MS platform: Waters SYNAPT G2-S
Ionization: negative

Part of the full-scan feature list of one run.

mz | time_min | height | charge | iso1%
442.496 | 1.00 | 1.0e3 | - | -
165.903 | 1.00 | 6.1e2 | - | -
1044.296 | 1.00 | 5.5e2 | - | -
1029.297 | 1.00 | 5.4e2 | - | -
337.029 | 1.00 | 5.3e2 | - | -
191.919 | 1.00 | 5.3e2 | - | -
1001.268 | 1.03 | 8.7e2 | - | -
538.782 | 1.03 | 8.1e2 | - | -
292.870 | 1.03 | 5.4e2 | - | -
235.908 | 1.03 | 5.1e2 | - | -
447.813 | 1.03 | 4.6e2 | - | -
182.897 | 1.07 | 5.9e2 | - | -
390.876 | 1.07 | 5.7e2 | - | -
471.596 | 1.07 | 5.5e2 | - | -
514.146 | 1.10 | 1.0e3 | - | -
381.232 | 1.10 | 8.5e2 | - | -
158.951 | 1.10 | 7.9e2 | - | -
960.956 | 1.10 | 7.2e2 | - | -
610.338 | 1.10 | 6.0e2 | - | -
275.904 | 1.10 | 5.8e2 | - | -
900.985 | 1.10 | 5.4e2 | - | -
425.364 | 1.10 | 5.1e2 | - | -
188.949 | 1.13 | 8.0e2 | - | -
308.906 | 1.13 | 6.0e2 | - | -
337.861 | 1.19 | 8.1e2 | - | -
271.229 | 1.19 | 7.5e2 | - | -
101.941 | 1.19 | 6.9e2 | - | -
408.790 | 1.19 | 6.4e2 | - | -
667.518 | 1.19 | 4.5e2 | - | -
384.859 | 1.19 | 3.8e2 | - | -
473.634 | 1.22 | 6.9e2 | - | -
80.965 | 1.22 | 4.8e2 | - | -
881.019 | 1.22 | 4.3e2 | - | -
278.900 | 1.25 | 9.0e2 | - | -
305.916 | 1.25 | 8.6e2 | - | -
224.911 | 1.25 | 6.7e2 | - | -
294.183 | 1.25 | 6.0e2 | - | -
102.933 | 1.25 | 4.1e2 | - | -
326.856 | 1.29 | 6.1e2 | - | -
230.883 | 1.32 | 7.2e2 | - | -
